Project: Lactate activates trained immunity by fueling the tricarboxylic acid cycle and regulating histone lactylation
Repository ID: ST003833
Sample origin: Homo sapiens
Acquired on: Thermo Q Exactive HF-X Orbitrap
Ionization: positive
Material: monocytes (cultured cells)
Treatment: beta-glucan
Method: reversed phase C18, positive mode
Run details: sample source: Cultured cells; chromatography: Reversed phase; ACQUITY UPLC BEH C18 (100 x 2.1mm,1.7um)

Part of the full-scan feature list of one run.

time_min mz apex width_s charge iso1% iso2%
10.22 838.5556 8.0e6 11 1 51 -
10.22 782.5319 1.3e6 9 1 46 -
10.22 798.5625 1.3e6 8 1 52 -
10.22 764.5205 3.9e5 8 1 43 -
10.22 640.5866 2.2e5 8 1 55 -
10.25 846.5614 5.5e6 9 1 53 -
10.25 814.5581 3.1e6 11 1 51 -
10.25 864.6452 7.1e5 24 1 52 15
10.25 826.5556 5.5e5 11 - - -
10.25 786.5050 3.6e5 17 1 50 -
10.25 758.5315 3.2e5 11 1 45 -
10.25 716.2277 1.9e5 5 - - -
10.27 836.5401 9.0e6 14 1 51 -
10.27 860.5385 7.3e6 6 1 49 -
10.27 868.5437 6.3e6 6 1 51 -
10.27 882.5826 2.0e6 19 1 52 -
10.27 886.5547 1.9e6 7 1 59 -
10.27 833.6494 1.9e6 11 1 51 15
10.27 858.5231 1.9e6 22 1 53 -
10.27 804.5147 1.2e6 9 1 53 -
10.27 802.4984 1.2e6 6 1 46 -
10.27 822.5267 9.6e5 12 1 47 -
10.27 902.5487 9.2e5 6 1 55 -
10.27 828.5520 8.4e5 9 1 51 -
10.27 651.5313 8.2e5 7 1 47 12
10.27 874.5173 6.1e5 6 1 51 -
10.27 776.4822 5.9e5 6 1 48 -
10.27 754.4995 4.1e5 6 1 41 -
10.27 830.5298 3.8e5 4 1 46 -
10.27 756.5156 3.3e5 7 1 55 -
10.27 844.5080 3.2e5 9 1 52 -
10.27 784.5104 2.3e5 7 1 39 -
10.29 836.6107 9.8e6 6 1 51 -
10.29 814.6304 7.4e6 12 1 51 15
10.29 667.5262 4.8e6 8 1 44 12
10.29 862.5543 4.0e6 6 1 53 -
10.29 642.5782 3.4e6 7 1 46 9
10.29 904.5652 2.8e6 7 1 52 -
10.29 866.5283 2.3e6 6 1 53 -
10.29 880.5666 2.2e6 20 1 54 -
10.29 804.5884 2.0e6 8 1 51 13
10.29 840.5694 1.9e6 21 1 48 -
10.29 884.5390 1.8e6 6 1 53 -
10.29 780.5150 1.6e6 7 1 44 -
10.29 920.5969 1.6e6 4 1 56 15
10.29 818.5295 1.1e6 6 1 50 -
10.29 842.5280 9.9e5 6 1 57 -
10.29 848.5385 9.3e5 6 1 55 20
10.29 898.6144 8.4e5 8 1 57 19
10.29 886.6278 7.4e5 6 1 56 20
10.29 778.4986 5.9e5 7 1 43 -
10.29 896.5971 5.6e5 6 1 54 -
10.29 780.5880 5.2e5 9 1 49 16
10.29 871.5633 4.5e5 6 - - -
10.29 924.5473 3.6e5 4 1 50 -
10.29 828.5154 3.5e5 16 1 47 -
10.29 846.5224 3.1e5 6 1 68 -
10.29 874.6136 3.1e5 8 1 38 -
10.29 832.5835 3.0e5 6 - - -
10.29 831.6934 2.4e5 11 1 57 -
10.29 856.5081 2.3e5 9 1 56 -
10.32 662.5708 2.6e6 9 1 45 11
10.32 806.5315 1.1e6 9 1 40 -
10.32 645.5442 3.4e5 9 1 44 -
10.32 827.5589 2.8e5 11 - - -
10.32 766.5363 2.6e5 7 1 40 -
10.37 774.5625 3.7e6 7 1 47 11
10.37 668.5942 1.4e6 11 1 48 12
10.37 646.6120 1.4e6 8 1 45 10
10.37 762.5047 7.4e5 7 1 47 -
10.37 756.5515 6.4e5 7 1 45 -
10.37 860.5957 4.4e5 8 - - -
10.37 958.8776 3.4e5 7 1 62 -
10.37 802.5574 3.4e5 10 - - -
10.37 797.6414 2.5e5 13 1 58 28
10.37 640.5773 2.4e5 19 - - -
10.40 822.5618 1.3e7 10 1 50 17
10.40 844.5438 5.7e6 16 1 50 -
10.40 814.6687 3.7e6 12 1 60 19
10.40 804.5521 2.0e6 10 1 48 -
10.40 800.5778 1.7e6 8 1 50 -
10.40 788.5213 9.5e5 10 1 52 -
10.40 666.6026 2.2e5 17 - - -
10.43 818.5897 1.1e6 8 1 46 12
10.43 780.5519 6.3e5 15 1 51 -
10.45 820.5465 7.4e6 8 1 51 -
10.45 842.5286 2.4e6 7 1 54 -
10.45 819.6247 1.8e6 13 1 59 17
10.45 824.5425 1.3e6 8 1 50 -
10.45 794.5303 1.1e6 8 1 48 -
10.45 746.5112 9.4e5 7 1 53 -
10.45 870.5602 9.4e5 10 1 53 -
10.45 840.6451 6.4e5 12 1 50 15
10.45 885.6027 4.8e5 7 - - -
10.45 846.5232 3.8e5 8 1 54 -
10.45 750.5051 3.1e5 7 1 48 -
10.45 880.5054 2.6e5 29 - - -
10.45 862.6273 2.0e5 32 1 54 -
10.48 866.5881 6.5e6 8 1 52 15
10.48 798.5629 3.8e6 14 1 49 -
10.48 888.5706 3.8e6 8 1 55 16
10.48 806.5682 2.8e6 10 1 51 -
10.48 796.5464 2.3e6 16 1 53 -
10.48 772.5470 2.2e6 8 1 46 -
10.48 810.5637 1.1e6 8 1 52 -
10.48 818.5304 1.0e6 7 1 42 -
10.48 816.5741 9.3e5 7 1 50 -
10.48 832.5458 6.5e5 8 1 46 -
10.48 829.5539 6.4e5 17 - - -
10.48 693.5413 4.6e5 8 1 47 -
10.48 783.5360 4.6e5 7 - - -
10.48 800.5424 4.5e5 7 1 47 -
10.48 688.5860 4.3e5 8 1 47 -
10.48 792.5528 4.0e5 8 1 48 -
10.48 758.5680 2.7e5 7 1 43 -
10.48 788.5571 2.5e5 7 1 54 -
10.48 844.6412 2.2e5 7 1 67 85
10.48 718.8151 2.2e5 5 1 65 -
10.51 864.5712 1.9e6 14 1 57 -
10.51 772.5268 7.1e5 9 1 44 9
10.51 756.5157 2.2e5 8 - - -
10.51 812.5194 2.0e5 10 - - -
10.54 842.5884 2.0e6 14 1 49 14
10.54 670.4670 2.0e6 5 - - -
10.54 773.6516 1.1e6 14 1 51 12
10.57 643.5262 4.0e6 19 1 42 9
10.57 647.4578 3.0e6 9 1 45 11
10.57 808.5470 8.1e5 12 1 46 -
10.57 780.5885 4.9e5 7 1 46 17
10.57 795.6321 3.7e5 21 - - -
10.57 826.5358 2.9e5 11 1 60 -
10.57 869.6054 2.6e5 16 1 33 -
10.57 760.5840 2.4e5 17 - - -
10.57 912.5329 2.1e5 14 1 48 -
10.57 891.5891 2.0e5 14 - - -
10.63 866.5298 4.3e5 7 1 53 -
10.63 772.6203 2.4e5 12 1 47 -
10.66 790.5372 1.3e6 11 1 48 -
10.66 669.5421 9.1e5 11 1 47 9
10.66 664.5867 6.1e5 9 1 45 10
10.66 824.6111 5.2e5 12 1 54 -
10.66 830.5300 5.0e5 12 1 53 -
10.69 872.5749 5.8e6 11 1 54 15
10.69 802.5953 1.6e6 7 1 52 13
10.69 832.5835 1.3e6 11 1 56 -
10.69 802.6304 1.2e6 14 1 51 14
10.69 821.6499 4.9e5 14 1 47 13
10.69 766.5370 3.4e5 18 1 52 -
10.69 784.5837 3.1e5 11 1 52 -
10.69 824.6503 1.9e5 21 1 54 16
10.71 850.5918 8.3e6 11 1 54 15
10.71 799.6677 1.0e6 14 1 53 15
10.71 848.6500 4.0e5 13 1 57 17
10.71 728.6330 3.2e5 12 1 57 18
10.74 826.5942 2.7e6 18 1 49 14
10.74 812.5424 1.8e6 18 1 48 -
10.74 806.5328 1.1e6 9 1 46 -
10.74 808.5832 9.1e5 26 1 51 -
10.74 774.5628 6.0e5 12 1 46 -
10.74 828.5149 3.1e5 9 1 51 -
10.74 782.5328 2.6e5 7 1 46 -
10.74 778.5009 2.6e5 7 1 39 -
10.74 746.8468 1.9e5 7 1 51 -
10.77 848.5765 5.5e6 11 1 53 -
10.77 870.5600 2.3e6 9 1 53 -
10.77 802.5375 1.6e6 7 1 49 -
10.77 796.5473 1.4e6 7 1 49 -
10.77 800.5790 1.0e6 14 1 51 -
10.77 834.5247 6.8e5 20 1 48 -
10.77 818.5305 6.0e5 9 1 50 -
10.77 824.5201 5.2e5 9 1 55 -
10.77 874.6660 4.3e5 13 1 53 16
10.77 748.6197 4.1e5 13 1 45 10
10.77 774.5421 3.5e5 9 1 51 -
10.77 817.6098 3.4e5 20 1 61 -
10.77 786.5631 3.2e5 9 1 45 -
10.77 875.5916 2.5e5 16 - - -
10.80 820.5474 3.1e6 7 1 48 -
10.80 842.5292 1.3e6 7 1 54 -
10.80 675.5307 1.0e6 9 1 47 -
10.80 852.5516 8.8e5 5 1 59 -
10.80 670.5762 4.8e5 11 1 44 10
10.80 874.5342 4.1e5 5 - - -
10.80 746.6074 3.6e5 11 1 54 -
10.80 810.5627 3.1e5 9 1 51 15
10.80 751.5620 3.1e5 11 1 56 -
10.84 786.5054 1.3e6 7 1 53 -
10.84 808.4882 4.2e5 6 - - -
10.86 828.5525 9.7e6 7 1 54 17
10.86 850.5343 4.4e6 7 1 53 -
10.86 918.5221 4.3e5 5 1 58 -
10.86 838.5934 3.8e5 7 1 52 12
10.86 728.5214 3.2e5 11 1 39 -
10.86 860.5756 2.6e5 7 1 58 -
10.86 717.5530 2.3e5 7 1 48 26
10.86 693.5415 2.2e5 9 1 44 -
10.90 698.4975 1.4e6 5 - - -
10.90 656.5943 6.9e5 7 1 48 9
10.90 774.6356 6.1e5 12 1 50 12
10.90 980.2767 4.3e5 9 1 97 82
